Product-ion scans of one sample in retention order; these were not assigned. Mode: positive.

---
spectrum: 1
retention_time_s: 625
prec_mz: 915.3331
ions:
  592.531: 2
  593.537: 2
  608.855: 1
  609.863: 3
  610.869: 35
  611.877: 37
  612.881: 25
  613.891: 8
  614.900: 1
  627.534: 1
  641.535: 1
  879.752: 2
  896.852: 1
  897.775: 1
  915.332: 100

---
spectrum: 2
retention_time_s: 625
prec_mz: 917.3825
ions:
  611.878: 10
  612.884: 100
  613.891: 58
  614.894: 6

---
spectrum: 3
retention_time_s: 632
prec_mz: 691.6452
ions:
  135.117: 2
  147.117: 3
  161.132: 3
  369.352: 77
  370.355: 100
  674.598: 3

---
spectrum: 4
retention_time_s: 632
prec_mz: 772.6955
ions:
  83.088: 3
  100.113: 32
  184.071: 6
  184.084: 1
  343.203: 4
  369.361: 3
  549.484: 13
  772.692: 100

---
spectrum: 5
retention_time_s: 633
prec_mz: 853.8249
ions:
  550.492: 4
  551.497: 15
  552.503: 37
  553.508: 54
  554.512: 45
  577.518: 11
  578.521: 48
  579.524: 100
  580.528: 81
  581.531: 2
  582.542: 3
  607.557: 2
  608.566: 4
  836.772: 2

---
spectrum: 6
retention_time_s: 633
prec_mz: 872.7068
ions:
  203.182: 4
  243.210: 3
  245.224: 5
  313.270: 4
  551.514: 8
  573.480: 51
  575.504: 86
  575.535: 6
  577.515: 29
  599.498: 100
  601.512: 36
  614.619: 10
  615.633: 19
  616.632: 10
  785.591: 7
  837.735: 20
  855.733: 50

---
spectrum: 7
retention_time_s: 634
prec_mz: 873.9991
ions:
  551.503: 20
  552.496: 9
  552.513: 12
  573.488: 29
  574.491: 40
  574.595: 15
  575.501: 54
  576.506: 100
  577.503: 6
  577.518: 15
  578.517: 24
  591.542: 7
  599.505: 30
  599.538: 5
  600.505: 92
  601.505: 5
  601.526: 12
  602.518: 32
  603.548: 8
  758.571: 6
  838.752: 6
  856.746: 58

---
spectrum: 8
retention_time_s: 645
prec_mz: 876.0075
ions:
  551.502: 14
  575.500: 51
  576.506: 94
  576.606: 4
  577.519: 42
  578.518: 76
  579.531: 12
  594.629: 2
  601.519: 33
  602.521: 100
  603.533: 12
  604.537: 13
  760.582: 3
  858.757: 20
  858.827: 4
  858.862: 4
  858.883: 2

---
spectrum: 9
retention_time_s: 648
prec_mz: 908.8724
ions:
  59.063: 6
  577.517: 16
  578.521: 52
  579.524: 50
  580.528: 3
  604.538: 15
  605.541: 43
  606.546: 70
  607.553: 83
  608.562: 100
  609.567: 79
  610.575: 10
  611.583: 6
  633.577: 13
  634.582: 40
  635.587: 50
  891.821: 7

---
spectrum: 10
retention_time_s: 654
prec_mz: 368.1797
ions:
  81.068: 27
  88.116: 14
  100.110: 45
  206.981: 86
  281.103: 100

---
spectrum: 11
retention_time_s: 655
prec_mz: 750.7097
ions:
  83.089: 3
  88.114: 16
  100.114: 55
  102.131: 1
  175.150: 2
  321.214: 3
  322.221: 2
  361.274: 3
  369.347: 8
  370.351: 8
  609.530: 1
  715.576: 2
  748.154: 3
  750.709: 100

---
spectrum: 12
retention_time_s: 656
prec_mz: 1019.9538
ions:
  147.117: 1
  243.211: 1
  369.350: 36
  579.518: 1
  619.564: 1
  651.606: 2
  698.615: 1
  720.586: 1
  722.635: 1
  731.663: 1
  737.702: 4
  885.788: 2
  937.815: 5
  959.743: 1
  961.786: 1
  1002.815: 1
  1019.942: 100

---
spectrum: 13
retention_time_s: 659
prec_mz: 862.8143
ions:
  549.487: 3
  551.506: 3
  561.521: 7
  563.507: 84
  565.514: 9
  565.551: 39
  575.500: 24
  577.518: 36
  589.541: 100
  591.531: 7
  591.565: 12
  603.531: 19
  605.547: 5
  617.585: 2
  645.611: 3
  743.625: 3
  761.588: 4
  780.551: 3
  785.658: 2
  827.716: 4
  845.744: 10
  845.799: 9

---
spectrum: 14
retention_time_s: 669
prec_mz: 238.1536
ions:
  84.083: 10
  85.042: 5
  88.115: 10
  98.977: 5
  99.978: 5
  154.098: 10
  182.080: 11
  196.106: 27
  196.141: 18
  238.154: 100

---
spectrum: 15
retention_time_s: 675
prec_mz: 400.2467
ions:
  74.098: 11
  88.077: 9
  88.113: 100
  100.115: 3
  257.971: 3
  271.152: 3
  299.129: 3
  337.941: 3
  339.962: 2
  342.036: 2
  383.294: 5
  400.247: 40

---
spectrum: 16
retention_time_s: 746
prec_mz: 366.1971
ions:
  88.113: 40
  139.019: 2
  201.047: 14
  223.108: 4
  262.004: 3
  279.093: 100
  331.957: 3
  366.199: 29

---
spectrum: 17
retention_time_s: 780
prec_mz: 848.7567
ions:
  549.487: 25
  551.504: 12
  575.504: 36
  576.506: 1
  577.518: 16
  603.534: 4
  761.585: 1
  831.742: 1
  848.768: 100

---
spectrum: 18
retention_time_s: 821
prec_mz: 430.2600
ions:
  60.087: 4
  88.114: 62
  100.113: 47
  102.128: 83
  262.982: 2
  325.936: 6
  344.986: 14
  369.880: 6
  430.258: 100

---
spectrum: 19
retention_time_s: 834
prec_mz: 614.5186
ions:
  55.056: 1
  83.087: 1
  100.113: 24
  252.979: 2
  266.998: 2
  281.015: 8
  295.028: 3
  309.051: 1
  309.083: 1
  549.322: 3
  551.306: 2
  563.344: 9
  579.374: 10
  579.532: 3
  597.387: 4
  597.441: 1
  597.461: 2
  614.516: 100

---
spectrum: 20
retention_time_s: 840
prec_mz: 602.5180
ions:
  88.077: 22
  88.114: 100
  525.210: 5
  537.245: 4

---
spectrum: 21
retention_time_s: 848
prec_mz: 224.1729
ions:
  80.950: 4
  84.083: 4
  107.968: 7
  119.978: 6
  122.072: 7
  122.942: 11
  123.055: 7
  123.967: 9
  140.080: 7
  140.119: 4
  141.104: 5
  141.141: 7
  150.028: 10
  163.969: 48
  164.117: 7
  165.003: 6
  165.101: 6
  182.093: 8
  182.128: 21
  182.164: 5
  182.982: 7
  224.175: 100

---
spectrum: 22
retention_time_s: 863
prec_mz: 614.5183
ions:
  83.088: 1
  100.113: 25
  252.981: 2
  266.998: 3
  281.014: 8
  282.995: 1
  295.033: 4
  309.049: 3
  429.218: 1
  429.238: 1
  489.049: 2
  521.253: 1
  549.334: 2
  551.316: 2
  554.203: 1
  563.350: 10
  579.375: 9
  579.533: 2
  597.360: 1
  597.393: 2
  597.460: 3
  614.514: 100

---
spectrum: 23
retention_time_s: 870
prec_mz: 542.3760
ions:
  196.971: 8
  207.003: 5
  222.990: 8
  225.006: 39
  235.027: 13
  253.033: 14
  477.285: 11
  495.287: 8
  495.305: 3
  507.333: 100
  525.348: 6
  542.371: 88

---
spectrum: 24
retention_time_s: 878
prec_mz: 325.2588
ions:
  84.082: 7
  85.041: 4
  88.114: 100
  100.110: 4
  127.087: 10
  139.014: 6
  181.062: 7
  182.056: 3
  196.145: 4
  208.168: 7
  210.168: 4
  222.976: 8
  223.108: 17
  224.112: 9
  224.142: 6
  238.157: 17
  242.155: 6
  242.184: 12
  264.990: 27
  266.189: 6
  283.168: 12
  325.262: 69

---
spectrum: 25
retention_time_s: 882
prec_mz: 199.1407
ions:
  54.989: 5
  57.938: 12
  80.947: 3
  84.083: 3
  85.940: 2
  97.040: 3
  97.992: 6
  98.961: 19
  98.976: 60
  113.986: 8
  115.050: 7
  115.088: 3
  116.948: 18
  129.102: 3
  138.969: 8
  139.090: 3
  157.098: 21
  157.136: 6
  157.974: 76
  158.012: 49
  180.978: 11
  199.143: 100

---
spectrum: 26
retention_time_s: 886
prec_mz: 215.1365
ions:
  69.963: 9
  71.942: 6
  89.036: 5
  113.951: 100
  131.082: 9
  131.961: 14
  154.977: 79
  155.971: 2
  155.999: 2
  173.091: 4
  173.128: 18
  173.986: 2
  174.009: 11
  198.132: 4

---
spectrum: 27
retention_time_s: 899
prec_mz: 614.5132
ions:
  83.087: 1
  100.113: 23
  133.087: 1
  238.970: 1
  252.984: 1
  266.998: 2
  281.015: 7
  295.031: 3
  297.008: 1
  309.047: 2
  309.088: 1
  549.335: 2
  551.316: 2
  563.339: 8
  579.377: 9
  597.389: 4
  597.466: 2
  614.514: 100

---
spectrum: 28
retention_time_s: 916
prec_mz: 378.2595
ions:
  88.113: 2
  100.112: 19
  105.031: 2
  127.089: 3
  187.035: 3
  201.046: 14
  204.976: 3
  231.022: 3
  255.980: 3
  256.964: 19
  257.930: 2
  257.967: 21
  279.092: 100
  279.149: 2
  295.174: 6
  295.202: 5
  297.007: 6
  318.025: 5
  361.104: 3

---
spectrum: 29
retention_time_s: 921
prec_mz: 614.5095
ions:
  83.087: 2
  100.113: 24
  252.984: 1
  267.000: 2
  281.015: 7
  295.031: 3
  309.042: 1
  309.064: 1
  549.329: 1
  551.311: 1
  554.179: 1
  563.344: 9
  579.370: 10
  579.541: 1
  597.384: 2
  597.431: 1
  597.463: 3
  614.514: 100

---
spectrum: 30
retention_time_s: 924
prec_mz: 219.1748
ions:
  54.989: 6
  98.976: 100
  158.997: 15
  159.033: 35
  200.927: 2
  203.144: 3
  219.174: 15

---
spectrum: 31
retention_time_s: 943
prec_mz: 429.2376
ions:
  88.114: 17
  89.116: 6
  100.111: 7
  101.115: 10
  102.128: 17
  103.131: 9
  105.028: 4
  128.954: 8
  155.963: 3
  221.003: 4
  303.009: 6
  324.985: 9
  325.004: 4
  341.014: 3
  368.931: 5
  368.955: 6
  368.974: 3
  371.154: 6
  376.924: 6
  383.322: 8
  384.996: 3
  429.240: 100

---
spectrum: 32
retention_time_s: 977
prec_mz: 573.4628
ions:
  59.064: 23
  252.987: 1
  261.103: 1
  513.234: 2
  538.324: 1
  573.464: 100

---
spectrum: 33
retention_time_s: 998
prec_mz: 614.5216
ions:
  55.057: 3
  83.087: 5
  88.111: 2
  100.113: 100
  252.982: 8
  267.000: 12
  281.013: 39
  295.030: 12
  309.046: 6
  309.082: 5
  521.257: 3
  549.333: 12
  563.342: 38
  579.372: 53
  579.526: 5
  597.380: 16
  597.411: 4
  597.449: 12

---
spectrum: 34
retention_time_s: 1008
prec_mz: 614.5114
ions:
  83.088: 2
  100.113: 25
  133.085: 1
  252.983: 1
  266.998: 2
  281.013: 8
  295.029: 2
  309.049: 2
  309.085: 1
  515.357: 1
  521.265: 1
  549.324: 3
  551.308: 1
  563.339: 9
  579.373: 11
  579.541: 2
  597.383: 3
  597.450: 2
  597.466: 1
  614.514: 100

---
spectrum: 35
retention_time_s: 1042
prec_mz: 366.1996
ions:
  88.113: 37
  139.014: 2
  201.045: 13
  223.106: 2
  261.995: 2
  263.015: 4
  279.093: 100
  282.183: 3
  296.914: 4
  366.201: 34

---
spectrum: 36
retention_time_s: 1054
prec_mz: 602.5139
ions:
  88.077: 25
  88.113: 100
  525.216: 5
  537.253: 7

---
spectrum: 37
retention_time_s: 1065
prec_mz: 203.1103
ions:
  82.999: 100
  98.097: 27
  101.008: 56
  101.951: 31
  102.091: 5
  120.984: 6
  143.020: 24
  143.055: 88
  161.966: 11
  162.033: 7
  203.113: 31

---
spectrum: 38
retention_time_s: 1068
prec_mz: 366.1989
ions:
  88.114: 25
  201.047: 13
  223.109: 5
  279.093: 100
  282.180: 3
  286.896: 3
  296.915: 5
  314.926: 6
  331.952: 6
  348.977: 5
  366.200: 31

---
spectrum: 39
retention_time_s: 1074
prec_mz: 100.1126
ions:
  53.041: 4
  55.058: 100
  83.088: 71
  100.115: 59

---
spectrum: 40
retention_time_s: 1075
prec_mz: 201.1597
ions:
  75.055: 5
  83.086: 5
  87.941: 5
  98.974: 25
  201.158: 100

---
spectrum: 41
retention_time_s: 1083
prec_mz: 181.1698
ions:
  54.989: 9
  55.057: 2
  71.954: 7
  97.038: 4
  98.977: 100
  140.001: 34
  181.167: 4
  181.172: 5

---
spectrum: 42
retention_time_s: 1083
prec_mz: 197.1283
ions:
  58.069: 7
  84.086: 6
  88.115: 12
  113.032: 56
  114.954: 14
  137.916: 4
  141.087: 12
  141.094: 4
  152.930: 13
  155.078: 24
  155.118: 7
  169.895: 13
  197.125: 100

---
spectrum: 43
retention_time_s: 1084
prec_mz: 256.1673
ions:
  59.054: 5
  59.062: 9
  84.085: 15
  85.041: 23
  88.077: 7
  89.061: 7
  102.095: 8
  105.033: 61
  112.048: 8
  113.950: 14
  127.085: 37
  133.097: 5
  154.933: 20
  154.977: 17
  163.076: 85
  170.082: 9
  173.129: 40
  195.954: 8
  214.147: 17
  239.128: 100
  239.145: 72
  256.167: 65

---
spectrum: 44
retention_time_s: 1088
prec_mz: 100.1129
ions:
  53.043: 4
  55.058: 100
  83.088: 75
  100.114: 69

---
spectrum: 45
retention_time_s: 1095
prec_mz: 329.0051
ions:
  80.974: 4
  80.980: 3
  98.984: 100
  174.993: 44
  176.988: 28
  250.994: 13
  251.007: 11
  252.997: 65
  269.040: 7
  284.903: 4
  329.006: 93

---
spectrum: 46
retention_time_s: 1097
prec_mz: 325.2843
ions:
  84.083: 8
  88.113: 22
  100.113: 6
  127.088: 9
  180.177: 14
  181.060: 12
  196.141: 8
  208.169: 25
  220.965: 8
  223.111: 17
  224.104: 8
  224.137: 6
  238.157: 16
  242.151: 7
  264.953: 9
  265.032: 6
  266.187: 8
  280.094: 6
  283.155: 6
  283.191: 7
  308.256: 14
  325.282: 100

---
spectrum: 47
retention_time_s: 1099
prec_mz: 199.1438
ions:
  54.984: 7
  56.965: 2
  57.939: 10
  97.992: 9
  98.962: 16
  98.976: 100
  113.989: 10
  115.052: 18
  115.089: 6
  116.945: 11
  138.973: 5
  139.009: 20
  140.000: 17
  140.032: 3
  157.058: 12
  157.097: 19
  157.975: 92
  158.011: 49
  180.972: 7
  180.983: 6
  181.017: 6
  199.145: 81

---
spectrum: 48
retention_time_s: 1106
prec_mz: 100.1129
ions:
  53.042: 4
  55.058: 100
  83.087: 77
  100.113: 75

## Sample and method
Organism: Homo sapiens
Method: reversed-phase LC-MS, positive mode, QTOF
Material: plasma
Treatment: peak exercise
Clinical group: scleroderma, low risk of PAH
Dataset: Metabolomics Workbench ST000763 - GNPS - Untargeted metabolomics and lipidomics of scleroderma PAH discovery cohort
